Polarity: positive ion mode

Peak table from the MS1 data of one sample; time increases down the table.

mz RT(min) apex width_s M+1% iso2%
579.565 16.88 1.6e1 4 - -
414.277 16.89 3.5e1 5 - -
608.605 16.89 3.3e1 6 - -
443.326 16.89 2.5e1 8 - -
644.608 16.89 2.1e1 5 - -
534.498 16.89 1.7e1 5 - -
355.286 16.89 1.7e1 4 - -
496.494 16.89 1.4e1 6 - -
596.605 16.90 2.7e1 5 - -
536.514 16.90 2.2e1 6 - -
643.592 16.90 9.4e0 4 - -
143.959 16.90 9.1e0 6 - -
552.540 16.91 3.0e1 11 - -
129.989 16.91 2.0e1 4 - -
112.089 16.91 1.6e1 6 - -
105.957 16.91 1.0e1 6 - -
600.547 16.92 1.4e1 3 - -
606.597 16.93 3.6e1 10 - -
512.512 16.93 1.8e1 4 - -
229.141 16.93 1.4e1 8 - -
149.928 16.93 8.9e0 8 - -
648.643 16.94 2.9e1 3 - -
550.527 16.94 2.7e1 5 - -
660.635 16.94 1.8e1 13 - -
226.952 16.94 1.6e1 4 - -
184.980 16.94 1.3e1 5 - -
146.978 16.95 3.3e1 6 - -
577.546 16.95 1.8e1 6 - -
392.311 16.98 4.5e1 5 - -
698.671 16.99 3.0e1 5 - -
352.325 16.99 2.1e1 3 - -
242.208 16.99 2.0e1 4 - -
175.150 17.00 4.7e1 5 - -
211.173 17.00 4.6e1 3 - -
193.160 17.01 5.3e1 6 - -
438.276 17.01 2.5e1 4 - -
377.328 17.01 2.0e1 4 - -
531.380 17.01 1.4e1 5 - -
637.637 17.01 8.1e0 4 - -
376.319 17.01 6.0e1 3 - -
209.156 17.01 4.2e1 6 - -
285.193 17.01 2.1e1 4 - -
438.267 17.01 1.9e1 6 - -
433.332 17.01 1.1e1 5 - -
575.412 17.02 1.3e1 5 - -
608.615 17.03 3.7e1 4 - -
666.669 17.03 1.3e1 3 - -
595.600 17.04 2.8e1 3 - -
618.594 17.04 2.7e1 13 - -
563.517 17.04 1.8e1 4 - -
694.713 17.04 1.2e1 5 - -
630.602 17.05 2.5e1 4 - -
217.109 17.05 1.7e1 4 - -
569.576 17.05 1.5e1 8 - -
265.976 17.05 1.4e1 3 - -
141.956 17.05 1.2e1 4 - -
519.457 17.05 1.2e1 7 - -
604.584 17.06 3.2e1 5 - -
538.516 17.06 2.8e1 4 - -
524.508 17.06 2.7e1 3 - -
534.502 17.06 2.6e1 3 - -
536.521 17.06 2.6e1 6 - -
158.969 17.06 2.3e1 2 - -
555.571 17.06 1.4e1 4 - -
105.959 17.06 1.3e1 4 - -
555.454 17.06 1.3e1 6 - -
718.718 17.06 1.2e1 3 - -
413.269 17.07 5.2e1 4 - -
102.088 17.07 2.0e1 8 - -
625.644 17.07 1.5e1 5 - -
533.481 17.07 1.3e1 6 - -
589.568 17.07 1.3e1 5 - -
509.471 17.07 1.0e1 3 - -
590.568 17.08 3.2e1 9 - -
487.366 17.08 3.0e1 4 - -
551.525 17.08 2.4e1 4 - -
534.487 17.08 1.6e1 4 - -
653.651 17.08 1.2e1 4 - -
566.566 17.09 4.9e1 11 - -
576.554 17.09 2.8e1 3 - -
609.620 17.09 1.9e1 5 - -
495.463 17.09 9.1e0 5 - -
102.129 17.10 5.3e1 13 - -
622.627 17.10 4.3e1 6 - -
578.567 17.10 3.7e1 10 - -
538.532 17.10 3.5e1 9 - -
662.647 17.10 3.1e1 4 44 -
676.667 17.10 2.8e1 3 - -
562.541 17.10 2.6e1 5 - -
588.552 17.10 2.6e1 9 - -
355.276 17.10 2.0e1 5 - -
702.701 17.10 1.8e1 5 - -
605.578 17.10 1.8e1 4 - -
259.156 17.10 1.2e1 6 - -
400.300 17.10 1.1e1 4 - -
273.164 17.11 4.2e1 6 - -
638.646 17.11 3.1e1 7 - -
124.091 17.11 1.4e1 3 - -
502.432 17.11 1.1e1 5 - -
548.511 17.11 2.5e1 8 - -
158.965 17.11 2.3e1 4 - -
575.419 17.11 1.9e1 3 - -
147.938 17.11 1.6e1 3 - -
686.658 17.12 2.3e1 5 - -
593.591 17.12 2.2e1 4 - -
111.020 17.12 1.7e1 20 - -
631.585 17.12 1.7e1 3 - -
639.664 17.12 1.0e1 6 - -
616.571 17.13 2.6e1 8 - -
526.541 17.13 2.1e1 8 - -
736.540 17.13 1.9e1 2 - -
406.337 17.13 1.6e1 5 - -
610.621 17.14 3.5e1 7 - -
648.633 17.14 3.3e1 5 - -
660.632 17.14 3.0e1 8 - -
540.533 17.14 2.6e1 6 - -
595.611 17.14 2.3e1 5 - -
765.533 17.15 4.9e1 4 - -
441.304 17.15 3.4e1 4 - -
614.543 17.15 3.1e1 6 - -
747.526 17.15 2.2e1 6 - -
584.612 17.15 1.6e1 6 - -
708.740 17.15 1.3e1 4 - -
594.598 17.16 4.5e1 4 - -
399.308 17.16 4.3e1 5 - -
576.542 17.16 3.9e1 6 58 -
644.600 17.16 2.1e1 6 - -
129.993 17.16 1.6e1 4 - -
576.412 17.16 1.0e1 6 - -
182.188 17.17 4.1e1 6 - -
580.573 17.17 4.1e1 11 - -
618.591 17.17 3.7e1 10 - -
582.597 17.17 3.4e1 8 - -
706.713 17.17 2.3e1 6 - -
315.185 17.17 1.0e1 3 - -
636.648 17.17 3.8e1 11 - -
521.479 17.17 1.6e1 3 - -
766.559 17.17 1.4e1 2 - -
550.538 17.18 3.4e1 13 - -
103.956 17.18 2.4e1 6 - -
526.436 17.18 2.3e1 6 - -
685.199 17.18 1.8e1 2 - -
420.309 17.18 1.4e1 6 - -
632.607 17.19 3.9e1 14 - -
596.607 17.19 3.7e1 14 - -
660.626 17.19 2.5e1 3 - -
617.567 17.19 2.0e1 3 - -
686.198 17.19 1.6e1 4 - -
547.487 17.20 2.3e1 4 - -
557.478 17.20 1.5e1 5 - -
689.659 17.20 1.4e1 5 - -
359.250 17.20 1.2e1 5 - -
468.469 17.20 8.1e0 6 - -
724.631 17.20 8.1e0 5 - -
564.539 17.21 3.7e1 3 - -
510.504 17.21 2.5e1 6 - -
599.514 17.21 1.9e1 3 - -
545.459 17.21 1.3e1 4 - -
355.278 17.22 4.1e1 4 - -
698.222 17.22 3.8e1 6 - -
646.634 17.22 3.8e1 3 - -
704.709 17.22 1.8e1 5 - -
229.155 17.22 1.8e1 4 - -
555.565 17.22 1.3e1 5 - -
542.583 17.22 1.0e1 5 - -
399.312 17.22 5.4e1 9 - -
684.208 17.22 3.6e1 7 68 -
638.659 17.22 2.9e1 7 - -
563.522 17.22 2.6e1 5 - -
546.507 17.22 1.8e1 4 - -
525.517 17.22 1.4e1 7 - -
443.339 17.23 6.1e1 18 - -
217.109 17.23 2.8e1 4 - -
570.473 17.23 2.6e1 5 - -
173.080 17.23 9.0e0 7 - -
592.575 17.24 4.9e1 7 - -
634.632 17.24 4.8e1 5 - -
552.551 17.24 3.9e1 11 - -
662.653 17.24 3.2e1 5 - -
676.679 17.24 2.7e1 4 - -
544.499 17.24 1.6e1 4 - -
413.275 17.25 4.0e1 4 - -
590.557 17.25 3.3e1 4 - -
524.520 17.25 2.6e1 5 - -
577.555 17.25 2.1e1 3 - -
523.500 17.25 1.8e1 6 - -
575.543 17.25 1.4e1 3 - -
620.611 17.26 4.5e1 4 - -
226.955 17.26 2.8e1 19 - -
616.574 17.26 2.7e1 5 - -
664.675 17.26 2.6e1 7 - -
182.193 17.27 3.9e1 4 - -
554.558 17.27 3.1e1 5 - -
674.661 17.27 2.6e1 6 - -
570.449 17.27 2.1e1 5 - -
580.584 17.28 4.8e1 9 - -
103.959 17.28 2.2e1 9 - -
631.606 17.28 2.2e1 3 - -
591.545 17.28 2.0e1 3 - -
146.981 17.28 4.3e1 7 - -
648.628 17.28 3.4e1 7 - -
650.652 17.28 3.2e1 3 - -
602.559 17.28 2.6e1 9 - -
565.543 17.28 2.4e1 6 - -
678.688 17.28 2.4e1 13 - -
304.974 17.28 1.2e1 7 - -
608.610 17.29 4.8e1 13 - -
355.285 17.29 3.3e1 8 - -
624.644 17.29 3.2e1 7 - -
522.502 17.29 2.4e1 12 - -
565.554 17.29 1.5e1 5 - -
563.541 17.29 1.4e1 5 - -
613.515 17.29 1.1e1 3 - -
684.676 17.29 1.0e1 5 - -
632.603 17.30 3.4e1 4 - -
548.518 17.30 3.1e1 12 - -
112.090 17.30 2.1e1 9 - -
692.704 17.30 2.0e1 4 - -
124.089 17.30 1.3e1 3 - -
606.592 17.31 4.6e1 8 - -
539.520 17.31 1.8e1 4 - -
595.600 17.32 2.5e1 8 - -
633.627 17.32 1.7e1 4 - -
578.578 17.33 3.9e1 6 - -
265.968 17.33 3.2e1 14 - -
599.535 17.33 1.6e1 4 - -
257.140 17.33 1.2e1 4 - -
550.535 17.33 3.6e1 7 - -
638.676 17.33 3.0e1 4 - -
229.143 17.33 2.0e1 8 - -
698.659 17.33 1.2e1 12 - -
492.456 17.33 9.1e0 6 - -
594.599 17.34 4.4e1 7 - -
339.349 17.34 3.7e1 5 - -
158.966 17.34 2.6e1 12 - -
630.598 17.34 2.5e1 7 - -
331.207 17.34 2.0e1 5 - -
105.955 17.34 9.1e0 3 - -
576.540 17.35 3.6e1 7 - -
523.487 17.35 1.9e1 4 - -
545.469 17.35 1.5e1 4 - -
677.680 17.35 1.3e1 4 - -
146.984 17.36 3.9e1 3 - -
648.633 17.36 3.7e1 5 - -
129.988 17.36 2.3e1 16 - -
524.515 17.36 2.3e1 3 - -
494.471 17.36 1.5e1 6 - -
457.344 17.36 9.1e0 5 - -
592.579 17.37 4.4e1 6 - -
566.568 17.37 4.0e1 7 - -
536.509 17.37 2.6e1 6 - -
562.532 17.37 2.2e1 4 - -
633.596 17.37 2.2e1 3 - -
507.470 17.37 1.3e1 4 - -
596.615 17.38 3.6e1 8 - -
652.676 17.38 2.8e1 8 - -
548.510 17.38 2.7e1 4 - -
588.548 17.38 2.0e1 5 - -
173.075 17.38 1.7e1 8 - -
670.631 17.38 1.4e1 4 - -
304.978 17.38 1.2e1 7 - -
514.542 17.38 1.1e1 5 - -
620.603 17.39 4.5e1 9 - -
610.625 17.39 3.1e1 4 - -
550.523 17.39 2.9e1 4 - -
574.532 17.39 2.4e1 4 - -
678.679 17.39 1.7e1 3 - -
391.296 17.39 1.7e1 4 - -
603.563 17.39 1.5e1 5 - -
171.148 17.39 8.1e0 4 - -
580.573 17.39 4.7e1 7 - -
273.169 17.39 4.5e1 15 - -
646.624 17.39 3.7e1 11 - -
560.508 17.39 2.4e1 3 - -
672.640 17.39 2.0e1 12 - -
575.406 17.39 1.7e1 5 - -
608.607 17.40 4.7e1 9 - -
622.621 17.40 4.4e1 19 - -
549.516 17.40 2.4e1 7 - -
149.932 17.40 1.4e1 3 - -
521.462 17.40 1.1e1 4 - -
653.674 17.40 9.1e0 5 - -
624.638 17.41 4.0e1 5 - -
265.966 17.41 3.3e1 4 - -
498.509 17.41 1.3e1 3 - -
173.087 17.41 1.0e1 6 - -
112.118 17.41 9.1e0 4 - -
551.524 17.42 2.2e1 4 - -
539.539 17.42 1.6e1 5 - -
602.559 17.43 2.7e1 3 - -
553.563 17.43 1.8e1 4 - -
619.431 17.43 1.4e1 6 - -
620.611 17.44 4.5e1 9 - -
650.650 17.44 3.4e1 11 - -
588.538 17.44 2.7e1 3 - -
215.127 17.45 2.9e1 20 - -
536.517 17.45 2.6e1 5 - -
508.475 17.45 1.7e1 4 - -
641.573 17.45 1.4e1 5 - -
528.559 17.45 1.2e1 4 - -
170.094 17.45 1.2e1 11 - -
274.175 17.45 1.0e1 4 - -
568.572 17.46 3.2e1 3 - -
522.504 17.46 2.4e1 4 - -
678.688 17.46 2.1e1 5 - -
637.657 17.46 1.8e1 5 - -
124.087 17.46 1.1e1 4 - -
566.561 17.47 4.7e1 7 - -
604.577 17.47 4.2e1 7 - -
648.636 17.47 4.1e1 18 - -
650.664 17.47 3.8e1 4 - -
146.986 17.47 3.4e1 4 - -
534.502 17.47 2.5e1 7 - -
520.483 17.47 2.3e1 9 - -
654.569 17.47 1.6e1 6 - -
523.478 17.47 1.4e1 7 - -
505.445 17.47 1.0e1 4 - -
554.555 17.48 3.2e1 3 - -
487.366 17.48 3.1e1 9 - -
147.933 17.48 2.2e1 5 - -
595.593 17.48 1.9e1 6 - -
170.099 17.48 9.7e0 4 - -
538.539 17.49 3.6e1 7 - -
576.539 17.49 3.2e1 3 - -
603.566 17.49 1.6e1 3 - -
592.585 17.50 4.5e1 10 - -
413.276 17.50 3.1e1 5 - -
563.520 17.50 2.3e1 5 - -
551.530 17.50 1.8e1 5 - -
532.487 17.50 1.5e1 5 - -
562.523 17.50 3.3e1 4 - -
226.959 17.50 3.3e1 4 - -
630.591 17.50 3.1e1 4 - -
602.553 17.50 2.9e1 8 - -
496.483 17.50 2.0e1 6 - -
301.157 17.50 1.4e1 10 - -
572.499 17.52 1.6e1 3 - -
594.591 17.53 5.2e1 16 - -
577.546 17.53 2.3e1 4 - -
633.609 17.53 1.7e1 5 - -
541.550 17.53 1.2e1 5 - -
552.542 17.54 4.7e1 13 - -
564.546 17.54 4.2e1 16 - -
604.585 17.54 3.4e1 5 - -
526.530 17.54 2.6e1 3 - -
567.563 17.54 2.1e1 9 - -
605.570 17.54 2.1e1 8 - -
631.594 17.54 1.5e1 6 - -
531.466 17.54 1.4e1 4 - -
147.935 17.54 1.1e1 4 - -
685.641 17.54 1.0e1 5 - -
522.494 17.55 2.3e1 4 - -
511.507 17.55 1.7e1 7 - -
496.490 17.55 1.6e1 5 - -
466.443 17.55 1.0e1 4 - -
582.594 17.55 3.6e1 4 - -
443.330 17.55 2.2e1 4 - -
494.466 17.55 1.5e1 2 - -
692.725 17.55 1.5e1 3 - -
532.474 17.55 1.4e1 4 - -
173.082 17.55 1.2e1 11 - -
259.150 17.55 1.1e1 6 - -
568.574 17.56 3.7e1 4 - -
217.105 17.56 3.2e1 3 - -
576.549 17.56 2.6e1 4 - -
112.086 17.56 1.7e1 9 - -
182.193 17.57 4.1e1 5 - -
524.517 17.57 3.1e1 11 - -
550.539 17.57 2.9e1 5 - -
718.703 17.57 2.4e1 2 - -
406.325 17.57 1.7e1 7 - -
102.128 17.58 5.5e1 18 - -
170.097 17.58 1.6e1 3 - -
514.558 17.58 8.1e0 4 - -
217.107 17.59 2.6e1 6 - -
691.690 17.59 1.5e1 4 - -
535.500 17.59 1.4e1 4 - -
185.117 17.59 1.2e1 5 - -
315.183 17.59 1.0e1 3 - -
687.673 17.59 1.0e1 6 - -
145.989 17.60 3.8e1 6 - -
623.633 17.60 2.0e1 6 - -
610.619 17.61 4.1e1 7 - -
568.585 17.61 3.1e1 4 - -
413.270 17.61 2.6e1 7 - -
526.536 17.61 2.4e1 4 - -
399.305 17.61 1.8e1 3 - -
634.617 17.61 4.1e1 4 - -
554.569 17.61 2.9e1 5 - -
628.585 17.61 1.8e1 3 - -
147.986 17.61 1.4e1 4 - -
620.600 17.62 4.3e1 6 - -
564.555 17.62 3.9e1 7 - -
562.520 17.62 3.6e1 5 - -
548.510 17.62 2.6e1 7 - -
530.842 17.62 2.4e1 5 - -
573.513 17.62 2.0e1 3 - -
549.510 17.62 1.9e1 5 - -
229.141 17.62 1.6e1 4 - -
605.594 17.62 1.6e1 9 - -
